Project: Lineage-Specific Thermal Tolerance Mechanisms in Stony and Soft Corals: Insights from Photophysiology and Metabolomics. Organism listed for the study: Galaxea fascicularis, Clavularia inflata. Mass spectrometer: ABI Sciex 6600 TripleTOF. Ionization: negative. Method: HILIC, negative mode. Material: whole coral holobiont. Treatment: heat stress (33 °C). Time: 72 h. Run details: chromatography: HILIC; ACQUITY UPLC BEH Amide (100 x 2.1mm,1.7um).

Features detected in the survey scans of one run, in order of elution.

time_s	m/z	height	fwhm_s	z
133	218.066	3.7e4	8	-
133	997.552	2.0e4	19	1
133	144.012	1.9e4	6	-
133	390.153	1.3e4	13	1
133	543.277	1.2e4	10	1
133	935.577	6.2e3	6	-
133	607.335	4.9e3	3	-
133	253.056	2.5e3	19	-
133	762.532	2.4e3	5	-
134	243.043	1.3e4	8	-
134	793.576	5.3e3	11	-
134	844.584	4.5e3	4	-
135	878.621	2.8e4	4	1
135	993.564	1.0e4	4	-
135	199.057	4.0e3	10	-
135	268.087	3.2e3	4	-
135	882.649	4.5e4	6	1
135	776.556	3.5e4	6	1
135	880.632	3.0e4	6	1
135	892.603	1.9e4	4	1
135	1060.655	1.9e4	4	1
135	774.538	1.1e4	5	1
135	904.591	9.0e3	4	1
135	1058.636	7.9e3	4	1
135	748.149	6.9e3	4	1
135	848.580	5.2e3	8	1
135	885.635	5.1e3	5	-
135	758.494	4.9e3	6	1
135	138.055	2.9e3	31	-
136	896.633	4.6e4	6	1
136	894.614	1.5e4	5	1
136	822.564	1.3e4	5	1
136	764.547	1.2e4	5	-
136	939.601	1.0e4	4	1
136	536.304	9.7e3	7	-
136	837.595	7.8e3	4	-
136	921.553	7.6e3	20	-
136	265.108	6.8e3	11	-
136	899.618	6.4e3	5	-
136	709.512	6.1e3	7	1
136	890.589	4.8e3	7	-
136	983.627	4.3e3	4	-
136	141.055	3.4e3	15	-
136	560.304	3.2e3	8	-
136	900.610	3.0e3	3	-
136	746.137	2.9e3	4	-
136	977.563	2.7e3	5	-
136	575.251	2.7e3	7	-
137	780.585	4.5e4	8	1
137	897.633	2.4e4	8	1
137	955.597	7.9e3	5	-
137	861.588	7.0e3	2	-
137	862.563	6.1e3	6	-
137	942.605	3.9e3	3	1
137	902.569	3.8e3	4	-
137	934.570	3.6e3	5	-
137	785.506	3.5e3	5	-
137	610.330	3.2e3	3	-
137	886.627	3.2e3	10	-
137	822.432	2.6e3	3	-
137	561.324	2.5e3	10	-
137	1032.625	2.9e4	4	1
137	911.571	1.8e4	5	1
137	720.207	1.4e4	3	1
137	734.509	1.2e4	4	-
137	765.527	9.5e3	4	-
137	696.503	8.0e3	3	-
137	834.548	7.6e3	6	-
137	914.542	6.7e3	4	-
137	836.569	6.2e3	8	-
137	908.599	6.0e3	8	-
137	508.301	5.0e3	4	-
137	1046.642	2.6e3	6	-
138	788.520	3.1e4	3	1
138	810.567	1.9e4	5	-
138	811.560	1.4e4	5	-
138	790.537	1.4e4	3	-
138	767.531	1.4e4	4	-
138	174.041	1.3e4	11	-
138	681.483	1.2e4	4	1
138	809.574	1.2e4	4	-
138	805.557	1.1e4	4	-
138	909.566	1.1e4	8	1
138	707.497	9.6e3	5	1
138	871.594	9.0e3	6	-
138	740.503	7.5e3	3	-
138	823.957	7.4e3	4	1
138	730.462	6.1e3	4	1
138	1062.665	4.6e3	6	-
138	159.029	4.5e3	10	-
138	1030.610	4.3e3	3	-
138	949.556	4.0e3	3	-
138	210.039	3.7e3	11	-
138	619.369	4.4e4	5	-
138	838.565	3.6e4	3	1
138	794.567	3.5e4	4	1
138	841.581	3.4e4	3	-
138	738.533	1.4e4	6	-
138	908.590	7.0e3	8	-
138	784.563	6.5e3	3	-
138	641.499	5.2e3	8	1
138	679.467	3.0e3	8	-
139	842.586	3.9e4	6	1
139	862.594	9.7e3	6	-
139	969.523	5.3e3	5	1
139	398.195	4.3e3	8	-
139	782.534	3.7e3	13	-
139	1035.642	3.7e3	4	-
139	762.509	3.0e3	4	-
140	521.285	2.2e4	11	1
140	607.369	7.5e3	6	-
140	331.222	4.0e3	4	-
140	219.174	3.9e3	47	-
140	628.429	3.6e3	8	-
140	283.129	3.4e3	8	-
140	769.548	3.0e3	4	-
140	844.600	4.6e4	5	1
140	605.353	1.7e4	13	1
140	766.532	1.4e4	6	-
140	740.513	1.0e4	3	1
140	659.501	7.7e3	14	-
140	671.509	6.5e3	20	-
140	728.552	5.1e3	3	-
140	872.627	4.4e3	4	-
140	197.030	4.1e3	11	-
140	519.267	4.0e3	4	-
140	545.284	3.8e3	17	-
140	479.274	3.0e3	19	-
140	321.107	2.6e3	12	-
140	756.574	2.5e3	4	-
140	60.017	2.5e3	32	-
141	806.584	2.5e4	4	-
141	738.503	9.9e3	4	1
141	821.569	8.2e3	4	-
141	603.281	4.5e3	5	-
141	896.539	3.1e3	4	-
142	527.252	2.8e4	9	1
142	788.540	1.1e4	3	-
142	807.578	1.1e4	4	1
142	673.248	9.0e3	4	1
142	622.376	9.0e3	8	-
142	784.542	7.2e3	4	-
142	160.042	5.1e3	7	-
142	220.072	4.4e3	20	-
142	782.572	3.2e3	3	-
142	716.523	3.0e3	3	-
142	776.575	3.7e4	4	1
142	353.231	2.5e4	21	1
142	541.263	1.1e4	9	1
142	187.054	5.6e3	6	-
142	646.440	4.5e3	8	-
142	161.968	2.9e3	12	-
142	648.454	2.8e3	6	-
143	582.373	1.4e4	10	-
143	702.455	9.7e3	8	1
143	626.343	4.0e3	13	-
143	609.183	3.7e3	6	-
143	352.219	2.8e3	21	-
143	237.085	2.7e3	20	-
143	204.050	2.5e3	5	-
144	494.322	7.6e3	3	-
144	767.522	5.1e3	3	-
144	604.262	5.0e3	4	-
144	768.534	4.0e3	4	-
144	245.092	3.1e3	9	-
144	543.179	2.7e3	9	-
144	606.277	2.6e3	3	-
144	579.250	2.6e3	3	-
144	199.169	2.5e3	35	-
144	212.059	2.5e3	11	-
144	764.540	3.4e4	4	1
144	568.394	2.5e4	9	1
144	483.268	1.9e4	21	1
144	770.492	1.1e4	3	-
144	480.306	7.6e3	15	-
144	1147.586	7.0e3	4	1
144	670.209	6.6e3	6	-
144	566.378	4.1e3	9	-
144	603.337	4.1e3	12	-
144	738.332	3.5e3	4	-
144	500.177	3.2e3	11	-
144	890.580	3.1e3	3	-
144	618.409	2.8e3	8	-
145	430.132	4.0e4	6	1
145	493.127	2.2e4	5	1
145	554.342	1.8e4	8	-
145	577.323	1.4e4	12	1
145	587.500	1.2e4	4	1
145	305.086	1.1e4	6	-
145	202.024	5.8e3	14	-
145	141.016	5.1e3	10	-
145	244.080	5.0e3	8	-
145	505.250	4.1e3	4	-
145	583.376	3.9e3	8	-
145	637.278	3.1e3	6	-
145	585.485	2.7e3	3	-
145	254.069	3.9e4	6	1
145	168.033	3.8e4	8	1
145	984.572	2.0e4	7	-
145	858.585	1.8e4	4	1
145	217.002	1.8e4	12	-
145	1009.583	1.5e4	6	-
145	242.068	1.5e4	7	-
145	699.356	1.3e4	9	1
145	559.469	1.3e4	4	-
145	627.279	1.2e4	8	1
145	194.048	1.1e4	4	-
145	790.612	7.9e3	3	-
145	155.081	7.8e3	8	-
145	591.339	7.1e3	5	-
145	673.341	7.0e3	11	-
145	128.071	6.9e3	8	-
145	1039.548	4.7e3	5	-
145	962.585	4.5e3	8	-
145	986.584	3.9e3	8	-
145	236.991	3.7e3	7	-
145	681.343	3.5e3	8	-
145	442.254	3.2e3	3	-
145	714.373	3.2e3	3	-
145	550.311	2.8e3	10	-
146	774.524	2.3e4	7	1
146	848.561	1.8e4	4	1
146	762.584	1.1e4	3	1
146	964.681	9.6e3	3	-
146	1072.583	8.9e3	5	1
146	235.155	7.8e3	4	-
146	211.060	7.0e3	28	-
146	740.254	3.7e3	4	-
146	1099.580	3.6e3	4	1
147	1043.589	3.7e4	6	1
147	1069.607	1.9e4	4	1
147	240.027	4.8e3	6	-
147	710.552	4.6e3	3	-
147	629.218	4.4e3	6	-
147	862.541	3.0e3	3	-
147	627.207	2.5e3	4	-
147	331.224	2.5e3	3	-
147	131.070	2.5e3	3	-
147	936.649	3.3e4	4	1
147	698.553	1.3e4	4	1
147	862.608	1.2e4	6	1
147	1004.559	8.8e3	8	-
147	1029.574	8.6e3	7	1
147	1010.585	8.1e3	5	1
147	448.289	7.5e3	4	-
147	950.628	6.4e3	4	1
147	750.338	5.1e3	6	-
147	876.625	5.1e3	4	1
147	748.514	3.1e3	4	-
147	149.044	2.9e3	13	-
147	256.068	2.6e3	4	-
148	180.032	4.6e4	8	1
148	983.568	3.1e4	7	-
148	509.285	1.5e4	6	1
148	912.602	1.5e4	3	-
148	746.491	1.3e4	6	1
148	802.550	1.0e4	5	1
148	224.032	9.9e3	21	-
148	830.578	8.7e3	5	1
148	342.262	7.9e3	3	-
148	507.439	6.0e3	6	-
148	716.447	5.3e3	3	1
148	651.378	2.8e3	10	-
148	820.556	2.7e3	4	-
148	371.093	2.6e3	7	-
149	495.439	2.2e4	4	1
149	804.540	1.4e4	4	1
149	985.578	1.1e4	7	-
149	226.033	9.2e3	6	-
149	540.363	7.2e3	9	1
149	914.595	5.9e3	4	-
149	1176.583	5.6e3	4	1
149	537.485	5.2e3	4	-
149	609.314	4.0e3	3	-
149	1002.555	3.6e3	5	-
149	740.598	2.9e3	4	-
149	378.995	2.9e3	3	-
149	218.025	2.9e3	3	-
149	285.053	2.9e3	5	-
149	457.139	2.6e3	8	-
149	182.045	2.1e4	8	1
149	230.025	1.2e4	5	-
149	1188.584	9.3e3	5	1
149	373.101	6.7e3	19	-
149	232.022	5.5e3	5	-
149	835.582	5.4e3	6	-
149	655.188	4.9e3	6	-
149	383.205	4.3e3	4	-
149	908.616	3.8e3	4	-
149	381.189	3.8e3	15	-
149	1162.568	3.7e3	5	-
149	392.108	3.6e3	5	-
149	674.505	3.4e3	4	-
149	330.081	2.7e3	4	-
149	346.869	2.6e3	8	-
150	687.356	2.0e4	5	1
150	467.406	9.3e3	5	1
150	509.454	7.5e3	6	1
150	268.091	4.6e3	6	-
150	655.331	4.5e3	10	-
150	896.609	4.1e3	4	-
150	616.220	3.5e3	8	-
150	339.180	3.0e3	10	-
151	1005.532	4.6e4	5	1
151	712.568	4.6e3	6	-
151	1049.473	4.1e3	3	1
151	1067.460	3.9e3	6	1
151	1081.535	3.0e3	5	1
151	646.478	2.8e3	3	-
151	724.505	2.8e3	3	-
151	1105.424	2.7e3	3	-
151	1051.485	1.7e4	6	1
151	798.536	1.1e4	4	1
151	1003.558	1.1e4	8	-
151	780.526	1.0e4	3	1
151	230.139	4.7e3	5	-
151	506.202	3.9e3	5	1
151	988.354	3.1e3	5	-
152	990.359	1.3e4	5	1
152	1089.448	9.4e3	4	1
152	1083.548	8.8e3	4	1
152	451.226	8.3e3	3	-
152	1143.491	6.4e3	3	1
152	1103.422	2.6e3	4	-
152	979.517	3.9e4	5	1
152	989.541	2.8e4	9	1
152	559.298	1.5e4	5	-
152	427.185	1.0e4	3	-
152	664.453	5.3e3	3	-
152	560.311	5.2e3	6	-
152	954.500	2.6e3	10	-
153	989.545	3.6e4	9	1
153	758.492	1.9e4	3	-
153	361.175	1.2e4	3	-
153	978.545	5.0e3	9	-
153	609.238	2.7e3	8	-
154	964.424	1.5e4	4	-
154	930.527	1.2e4	11	-
154	779.217	1.2e4	4	-
154	1057.531	7.4e3	6	-
154	1041.446	4.3e3	4	-
154	898.590	3.5e3	4	-
154	1079.414	3.4e3	2	-
154	1103.568	2.7e3	2	-
154	1025.471	2.3e4	4	1
154	587.343	1.5e4	2	-
154	636.421	9.9e3	2	-
154	776.230	8.6e3	3	1
154	641.176	7.2e3	6	-
154	1029.474	4.8e3	2	-
154	152.082	2.5e3	3	-
155	605.354	3.3e4	3	-
155	909.552	2.4e4	4	1
155	730.461	1.9e4	4	-
155	516.127	1.5e4	9	-
155	907.540	1.4e4	4	1
155	677.121	1.3e4	3	-
155	911.568	1.0e4	3	1
155	1129.468	9.2e3	2	-
155	716.461	6.1e3	3	-
155	92.025	5.1e3	7	-
155	484.135	4.9e3	2	-
155	277.129	4.2e3	5	-
155	506.120	4.1e3	5	-
155	464.165	3.9e3	9	-
155	702.449	2.9e3	4	-
155	520.114	2.6e3	5	-
155	732.467	2.6e3	4	-
155	386.195	2.5e3	2	-
156	387.085	2.7e4	3	-
156	770.185	1.8e4	4	1
156	905.522	9.8e3	3	-
156	603.338	9.1e3	4	-
156	211.107	6.9e3	4	-
156	777.588	6.0e3	4	-
156	383.204	5.9e3	6	-
156	397.257	4.5e3	14	-
156	959.270	4.2e3	4	-
156	136.891	4.0e3	20	-
156	593.233	3.0e3	9	-
156	107.036	4.4e4	7	-
156	170.023	3.2e4	6	1
156	939.484	3.0e4	4	1
156	651.201	2.4e4	4	1
156	613.236	2.3e4	4	1
156	243.061	2.0e4	6	-
156	650.202	1.5e4	2	-
156	917.500	1.3e4	4	1
156	367.210	1.2e4	13	-
156	133.628	9.5e3	7	-
156	509.288	8.8e3	4	-
156	321.106	7.7e3	4	-
156	553.517	7.2e3	4	-
156	874.335	6.3e3	4	1
156	665.181	5.7e3	4	-
156	957.272	5.5e3	4	-
156	575.248	4.9e3	4	-
156	773.193	4.5e3	6	-
156	579.252	4.5e3	4	-
156	560.322	3.1e3	6	-
